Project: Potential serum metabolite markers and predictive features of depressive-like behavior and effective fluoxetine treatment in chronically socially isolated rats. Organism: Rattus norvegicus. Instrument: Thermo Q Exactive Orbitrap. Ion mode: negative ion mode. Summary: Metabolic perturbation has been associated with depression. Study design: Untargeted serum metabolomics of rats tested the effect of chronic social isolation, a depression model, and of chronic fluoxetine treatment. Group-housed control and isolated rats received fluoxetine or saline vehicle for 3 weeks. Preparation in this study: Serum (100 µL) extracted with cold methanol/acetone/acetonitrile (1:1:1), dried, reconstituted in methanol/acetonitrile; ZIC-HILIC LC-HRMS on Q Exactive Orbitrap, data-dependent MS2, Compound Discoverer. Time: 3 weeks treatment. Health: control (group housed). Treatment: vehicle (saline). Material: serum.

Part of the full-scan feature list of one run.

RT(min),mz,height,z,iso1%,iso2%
19.89,87.0122,1.1e4,-,-,-
19.94,112.0054,1.1e4,-,-,-
20.00,174.9486,2.4e4,-,-,-
20.05,218.9827,2.1e5,-,-,-
20.05,304.9138,7.7e4,-,-,-
20.05,90.0195,4.8e4,-,-,-
20.05,89.0156,4.4e4,-,-,-
20.05,320.8862,4.3e4,-,-,-
20.05,416.9275,1.4e4,-,-,-
20.05,310.9310,1.4e4,-,-,-
20.05,235.9726,1.1e4,-,-,-
20.05,124.8868,9.8e3,-,-,-
20.05,388.8737,9.5e3,-,-,-
20.05,100.9545,8.9e3,-,-,-
20.11,146.9623,4.2e5,1,2,-
20.11,75.0090,3.3e5,-,-,-
20.11,118.9675,1.0e5,-,-,-
20.11,178.9498,8.3e4,-,-,-
20.11,188.9725,8.2e4,-,-,-
20.11,348.9400,3.2e4,-,-,-
20.11,263.0083,3.1e4,-,-,-
20.11,191.9470,2.8e4,-,-,-
20.11,130.9667,2.4e4,-,-,-
20.11,372.9014,2.0e4,-,-,-
20.11,166.9252,1.5e4,-,-,-
20.11,77.0156,1.2e4,-,-,-
20.11,392.9664,1.1e4,-,-,-
20.11,185.0827,8.1e3,-,-,-
20.16,242.9435,5.5e4,-,-,-
20.16,164.9281,4.1e4,-,-,-
20.16,182.9467,1.1e4,-,-,-
20.16,193.8777,1.0e4,-,-,-
20.16,386.8943,8.6e3,-,-,-
20.16,221.9927,8.0e3,-,-,-
20.21,174.9494,3.2e4,-,-,-
20.21,330.9958,1.8e4,-,-,-
20.21,318.9070,1.7e4,-,-,-
20.21,88.0411,8.1e3,-,-,-
20.27,101.0254,2.1e5,-,-,-
20.27,197.0228,1.6e4,-,-,-
20.27,354.9571,1.5e4,-,-,-
20.27,150.9552,9.0e3,-,-,-
20.27,176.8441,9.0e3,-,-,-
20.27,180.8628,8.4e3,-,-,-
20.33,149.9955,3.0e5,-,-,-
20.33,86.0002,1.2e5,-,-,-
20.33,170.8341,5.5e4,-,-,-
20.33,89.0341,3.8e4,-,-,-
20.33,286.9695,3.6e4,-,-,-
20.33,168.8371,3.3e4,-,-,-
20.33,219.9861,1.4e4,-,-,-
20.33,178.9784,1.3e4,-,-,-
20.33,76.0123,1.2e4,-,-,-
20.33,174.8296,1.1e4,-,-,-
20.33,118.0061,8.7e3,-,-,-
20.33,484.9144,8.0e3,-,-,-
20.38,129.0572,2.9e5,-,-,-
20.38,460.9535,1.1e4,-,-,-
20.38,174.9687,1.0e4,-,-,-
20.38,169.0879,9.8e3,-,-,-
20.38,172.9775,8.8e3,-,-,-
20.44,172.8309,2.5e4,-,-,-
20.44,174.9651,2.4e4,-,-,-
20.49,178.8441,9.2e3,-,-,-
20.49,152.0363,9.2e3,-,-,-
20.49,224.0781,8.6e3,-,-,-
20.55,91.0292,2.1e5,-,-,-
20.55,208.9540,1.3e4,-,-,-
20.55,398.9831,9.3e3,-,-,-
20.55,186.9152,8.6e3,-,-,-
20.55,78.9191,8.2e3,-,-,-
20.60,89.0027,6.8e4,-,-,-
20.60,135.0311,3.7e4,-,-,-
20.66,138.0320,2.3e4,-,-,-
20.71,61.9882,4.6e5,-,-,-
20.71,160.8430,4.3e5,-,-,-
20.71,116.9084,2.5e5,-,-,-
20.71,86.0002,1.3e5,-,-,-
20.71,89.0042,2.9e4,-,-,-
20.71,68.9957,1.2e4,-,-,-
20.71,103.9212,9.2e3,-,-,-
20.71,94.0056,8.5e3,-,-,-
20.77,120.9025,8.3e4,-,-,-
20.77,89.0338,3.8e4,-,-,-
20.77,87.0207,8.6e3,-,-,-
20.82,73.9707,8.2e4,-,-,-
20.82,89.0480,5.9e4,-,-,-
20.88,75.0089,3.5e5,-,-,-
20.88,89.0367,1.9e4,-,-,-
20.88,166.8340,1.7e4,-,-,-
20.88,129.9608,1.2e4,-,-,-
20.88,132.8711,1.0e4,-,-,-
20.93,129.0570,3.4e5,-,-,-
20.93,91.0072,1.7e4,-,-,-
20.99,103.0411,4.8e5,-,-,-
20.99,92.9755,7.9e4,-,-,-
20.99,83.0255,7.6e4,-,-,-
20.99,89.0471,6.3e4,-,-,-
20.99,121.0056,1.0e4,-,-,-
20.99,164.0476,8.6e3,-,-,-
21.04,61.9882,4.5e5,-,-,-
21.04,91.0293,2.1e5,-,-,-
21.04,159.1036,1.2e4,-,-,-
21.04,304.0254,8.4e3,-,-,-
21.10,89.0021,5.7e4,-,-,-
21.10,89.0499,1.9e4,-,-,-
21.10,77.0157,1.4e4,-,-,-
21.10,123.0213,8.2e3,-,-,-
21.15,129.9374,1.1e4,-,-,-
21.26,160.8430,4.9e5,-,-,-
21.26,75.0089,3.3e5,-,-,-
21.26,122.0341,1.0e4,-,-,-
21.32,89.0028,6.1e4,-,-,-
21.32,89.0471,5.7e4,-,-,-
21.32,91.0031,4.6e4,-,-,-
21.32,162.8950,4.0e4,-,-,-
21.32,197.9638,2.7e4,-,-,-
21.32,164.8919,1.4e4,-,-,-
21.37,71.0139,7.7e4,-,-,-
21.37,112.9829,1.6e4,-,-,-
21.37,221.0126,1.3e4,-,-,-
21.37,112.9838,1.2e4,-,-,-
21.37,194.1040,1.2e4,-,-,-
21.48,89.0082,1.5e4,-,-,-
21.48,278.9807,1.1e4,-,-,-
21.48,108.0468,9.9e3,-,-,-
21.54,116.9084,2.5e5,-,-,-
21.54,91.0293,2.3e5,-,-,-
21.54,137.0255,7.0e4,-,-,-
21.54,89.0342,3.9e4,-,-,-
21.54,94.0395,1.1e4,-,-,-
21.59,269.0253,1.1e4,-,-,-
21.65,89.0030,5.5e4,-,-,-
21.70,61.9882,4.7e5,-,-,-
21.70,164.8369,1.4e5,-,-,-
21.70,89.0151,4.0e4,-,-,-
21.70,190.9202,8.6e3,-,-,-
21.76,132.0759,9.2e3,-,-,-
21.81,103.0411,4.6e5,-,-,-
21.81,86.0002,1.2e5,-,-,-
21.81,187.0426,2.6e4,-,-,-
21.81,138.0320,2.1e4,-,-,-
21.81,112.9909,1.4e4,-,-,-
21.81,292.9865,1.3e4,-,-,-
21.81,172.0988,1.0e4,-,-,-
21.81,164.0363,8.2e3,-,-,-
21.92,89.0279,2.2e5,-,-,-
21.92,128.0543,1.1e4,-,-,-
21.92,202.0421,1.0e4,-,-,-
21.92,346.9680,9.0e3,-,-,-
21.98,160.8430,4.7e5,-,-,-
21.98,103.9529,9.9e3,-,-,-
22.04,89.0477,6.1e4,-,-,-
22.15,72.9932,3.0e4,-,-,-
22.15,101.9822,1.1e4,-,-,-
22.20,126.0209,2.9e4,-,-,-
22.20,89.0420,1.5e4,-,-,-
22.20,77.0156,1.3e4,-,-,-
22.20,112.0054,9.4e3,-,-,-
22.26,89.0023,6.2e4,-,-,-
22.26,89.0487,2.4e4,-,-,-
22.26,338.8589,1.8e4,-,-,-
22.26,112.9911,1.4e4,-,-,-
22.26,185.0827,8.4e3,-,-,-
22.31,192.9294,3.3e5,1,3,39
22.31,90.9341,7.9e4,-,-,-
22.31,148.9198,5.8e4,-,-,-
22.31,89.0156,4.7e4,-,-,-
22.31,190.9504,3.1e4,-,-,-
22.31,92.9298,2.6e4,-,-,-
22.31,102.9345,1.7e4,-,-,-
22.31,196.9224,1.5e4,-,-,-
22.31,234.9759,8.9e3,-,-,-
22.37,146.9245,1.6e5,-,-,-
22.37,148.9401,1.6e4,-,-,-
22.37,206.9450,1.3e4,-,-,-
22.37,336.8799,1.1e4,-,-,-
22.37,236.9553,1.1e4,-,-,-
22.37,262.9116,9.9e3,-,-,-
22.37,160.9400,8.3e3,-,-,-
22.42,260.9162,1.4e4,-,-,-
22.42,302.9631,1.1e4,-,-,-
22.42,258.9369,1.0e4,-,-,-
22.48,75.0090,3.6e5,-,-,-
22.48,91.0293,2.0e5,-,-,-
22.48,102.0289,8.7e3,-,-,-
22.53,86.0002,1.2e5,-,-,-
22.53,77.0157,1.3e4,-,-,-
22.53,165.0202,9.8e3,-,-,-
22.59,131.0725,1.1e5,-,-,-
22.59,89.0025,6.5e4,-,-,-
22.59,89.0339,4.2e4,-,-,-
22.59,84.9436,1.6e4,-,-,-
22.64,75.0090,3.2e5,-,-,-
22.64,117.0571,9.7e4,-,-,-
22.64,120.9025,6.6e4,-,-,-
22.64,89.0335,3.0e4,-,-,-
22.70,89.0477,5.1e4,-,-,-
22.70,89.0421,1.1e4,-,-,-
22.75,101.0254,1.5e5,-,-,-
22.75,193.9273,1.6e4,-,-,-
22.75,210.8678,1.0e4,-,-,-
22.75,149.9379,9.0e3,-,-,-
22.81,89.0472,6.1e4,-,-,-
22.81,256.9367,1.9e4,-,-,-
22.81,302.9419,1.5e4,-,-,-
22.81,400.8873,1.3e4,-,-,-
22.81,89.0402,1.0e4,-,-,-
22.81,394.8905,9.1e3,-,-,-
22.86,61.9882,5.1e5,-,-,-
22.86,144.9605,1.3e5,-,-,-
22.86,89.0158,3.9e4,-,-,-
22.86,138.8613,2.6e4,-,-,-
22.86,320.8862,2.1e4,-,-,-
22.86,129.9609,1.7e4,-,-,-
22.86,470.8539,1.7e4,-,-,-
22.86,408.8229,1.7e4,-,-,-
22.86,176.9258,1.5e4,-,-,-
22.86,472.8333,1.4e4,-,-,-
22.86,332.9000,1.4e4,-,-,-
22.86,480.8090,1.4e4,-,-,-
22.86,195.8950,9.7e3,-,-,-
22.86,168.8764,9.1e3,-,-,-
22.86,87.0207,9.0e3,-,-,-
22.86,181.9313,8.8e3,-,-,-
22.86,186.8984,8.2e3,-,-,-
22.92,188.9499,1.8e5,1,5,-
22.92,144.9444,6.4e4,-,-,-
22.92,207.9191,4.0e4,-,-,-
22.92,191.9294,3.8e4,-,-,-
22.92,199.8875,3.5e4,-,-,-
22.92,340.8353,2.2e4,-,-,-
22.92,404.8461,2.1e4,-,-,-
22.92,193.8776,1.7e4,-,-,-
22.92,334.8636,1.6e4,-,-,-
22.92,268.9348,1.3e4,-,-,-
22.92,430.8670,1.2e4,-,-,-
22.92,143.9106,1.0e4,-,-,-
22.92,138.9080,1.0e4,-,-,-
22.92,376.8122,1.0e4,-,-,-
22.92,241.8992,9.8e3,-,-,-
22.92,100.9055,9.3e3,-,-,-
22.92,124.8869,9.2e3,-,-,-
22.92,155.8982,8.6e3,-,-,-
22.92,350.8744,8.4e3,-,-,-
22.92,256.9551,8.4e3,-,-,-
22.92,92.9208,8.0e3,-,-,-
22.97,61.9883,4.9e5,-,-,-
22.97,126.8823,1.5e5,-,-,-
22.97,170.8718,1.3e5,-,-,-
22.97,172.8686,9.1e4,-,-,-
22.97,214.8806,5.1e4,-,-,-
22.97,141.9136,3.2e4,-,-,-
22.97,153.9010,2.7e4,-,-,-
22.97,182.8973,2.5e4,-,-,-
22.97,103.9212,2.0e4,-,-,-
22.97,100.9545,2.0e4,-,-,-
22.97,206.9732,1.9e4,-,-,-
22.97,130.8763,1.9e4,-,-,-
22.97,482.7887,1.2e4,-,-,-
22.97,224.9263,1.0e4,-,-,-
22.97,254.8057,9.9e3,-,-,-
22.97,278.9808,9.8e3,-,-,-
22.97,476.7752,9.4e3,-,-,-
23.03,75.0089,3.6e5,-,-,-
23.03,102.9498,3.1e5,-,-,-
23.03,188.9339,1.7e5,1,5,13
23.03,336.8586,1.2e5,1,9,-
23.03,197.8904,1.1e5,-,-,-
23.03,128.8794,9.7e4,-,-,-
23.03,180.9005,8.0e4,-,-,-
23.03,204.9446,7.0e4,-,-,-
23.03,334.8793,6.2e4,1,11,-
23.03,241.9163,4.9e4,-,-,-
23.03,386.8412,4.1e4,1,17,-
23.03,234.9549,3.6e4,-,-,-
23.03,224.9091,3.3e4,-,-,-
23.03,89.0342,3.3e4,-,-,-
23.03,136.9110,2.8e4,-,-,-
23.03,122.8955,2.2e4,-,-,-
23.03,160.9553,2.2e4,-,-,-
23.03,205.9399,2.2e4,-,-,-
23.03,240.9112,2.1e4,-,-,-
23.03,402.8666,2.0e4,-,-,-
23.03,98.9078,2.0e4,-,-,-
23.03,190.9218,1.7e4,-,-,-
23.03,324.8504,1.6e4,-,-,-
23.03,186.9546,1.6e4,-,-,-
23.03,243.9131,1.6e4,-,-,-
23.03,174.8658,1.4e4,-,-,-
23.03,216.8773,1.4e4,-,-,-
23.03,326.8300,1.3e4,-,-,-
23.03,123.9032,1.3e4,-,-,-
23.03,330.8067,1.2e4,-,-,-
23.03,163.9299,1.1e4,-,-,-
23.03,106.9448,1.0e4,-,-,-
23.03,159.9802,8.5e3,-,-,-
23.03,616.7846,8.1e3,-,-,-
23.08,123.9477,6.0e4,-,-,-
23.08,258.9157,5.7e4,-,-,-
23.08,147.9402,2.6e4,-,-,-
23.08,129.0206,2.4e4,-,-,-
23.08,104.9291,1.3e4,-,-,-
23.08,112.9909,1.3e4,-,-,-
23.08,87.9260,1.2e4,-,-,-
23.08,308.8634,1.2e4,-,-,-
23.08,116.9657,1.1e4,-,-,-
23.08,248.8872,9.9e3,-,-,-
23.14,232.9756,2.8e4,-,-,-
23.14,326.9032,2.1e4,-,-,-
23.14,251.9450,1.1e4,-,-,-
23.19,75.0091,3.2e5,-,-,-
23.19,178.9212,2.3e5,1,4,30
23.19,324.9239,2.1e4,-,-,-
23.19,121.9144,9.3e3,-,-,-
23.19,173.1190,8.5e3,-,-,-
23.25,132.8691,5.3e5,-,-,-
23.25,160.8430,4.8e5,-,-,-
23.25,101.0254,1.5e5,-,-,-
23.25,128.0366,8.9e4,1,9,-
23.25,89.0031,6.5e4,-,-,-
23.25,268.9520,1.4e4,-,-,-
23.25,218.8916,9.0e3,-,-,-
23.30,129.0570,3.0e5,-,-,-
23.30,118.9054,2.1e5,-,-,-
23.30,214.8976,7.5e4,-,-,-
23.30,216.8944,4.4e4,-,-,-
23.36,89.0470,5.9e4,-,-,-
23.36,89.0024,5.8e4,-,-,-
23.41,77.0155,1.1e4,-,-,-
23.52,116.9084,2.2e5,-,-,-
23.58,160.8430,5.1e5,-,-,-
23.63,89.0338,4.8e4,-,-,-
23.69,86.0002,1.3e5,-,-,-
23.69,89.0473,6.1e4,-,-,-
23.69,160.8979,4.3e4,-,-,-
23.69,89.0039,2.6e4,-,-,-
23.74,89.0075,1.3e4,-,-,-
23.74,157.0879,1.1e4,-,-,-
23.80,346.9680,1.1e4,-,-,-
23.80,286.9695,8.2e3,-,-,-
23.80,165.9069,8.2e3,-,-,-
23.86,61.9883,4.4e5,-,-,-
23.91,89.0024,6.3e4,-,-,-
23.91,89.0157,4.8e4,-,-,-
23.91,89.0356,3.2e4,-,-,-
23.91,112.9911,1.4e4,-,-,-
23.91,89.0120,1.3e4,-,-,-
23.91,77.0157,1.3e4,-,-,-
23.91,118.0061,8.9e3,-,-,-
23.97,73.0296,1.3e4,-,-,-
23.97,103.9530,8.4e3,-,-,-
24.02,129.0570,3.0e5,-,-,-
24.02,116.9084,2.5e5,-,-,-
24.02,118.9054,2.4e5,-,-,-
24.02,120.9025,8.6e4,-,-,-
24.02,130.9311,6.3e4,-,-,-
24.02,145.0518,4.4e4,-,-,-
24.02,89.0168,2.4e4,-,-,-
24.08,201.0387,7.5e4,-,-,-
24.08,112.9829,1.3e4,-,-,-
24.19,186.9152,2.2e4,-,-,-
24.19,134.8764,1.2e4,-,-,-
24.19,199.8503,8.1e3,-,-,-
24.24,168.8371,1.1e5,-,-,-
24.24,89.0475,6.7e4,-,-,-
24.24,222.8916,1.6e4,-,-,-
24.24,195.8558,1.4e4,-,-,-
24.24,188.9124,1.3e4,-,-,-
24.24,180.8629,1.2e4,-,-,-
24.24,136.8732,1.2e4,-,-,-
24.30,170.8341,1.9e5,-,-,-
24.30,172.8307,8.6e4,1,13,51
24.30,224.8887,1.8e4,-,-,-
24.30,198.9231,1.5e4,-,-,-
24.30,191.8433,1.1e4,-,-,-
24.30,226.8863,8.4e3,-,-,-
24.36,89.0279,1.7e5,-,-,-
24.36,89.0027,5.7e4,-,-,-
24.36,176.8268,1.2e4,-,-,-
24.36,221.0126,1.0e4,-,-,-
24.36,94.0395,9.1e3,-,-,-
24.36,178.8658,8.8e3,-,-,-
24.41,197.8527,1.3e4,-,-,-
24.41,193.8400,1.0e4,-,-,-
24.47,160.8430,4.5e5,-,-,-
24.52,75.0089,3.3e5,-,-,-
24.58,134.8663,4.0e5,-,-,-
24.58,86.0001,1.4e5,-,-,-
24.58,278.9807,1.1e4,-,-,-
24.58,171.8351,1.1e4,-,-,-
24.58,178.8160,9.8e3,-,-,-
24.58,238.9499,9.4e3,-,-,-
24.63,91.0293,2.0e5,-,-,-
24.63,131.0725,9.4e4,-,-,-
24.63,83.0255,6.6e4,-,-,-
24.63,89.0472,6.1e4,-,-,-
24.63,187.0426,3.0e4,-,-,-
24.63,128.0462,2.6e4,-,-,-
24.63,185.0130,8.7e3,-,-,-
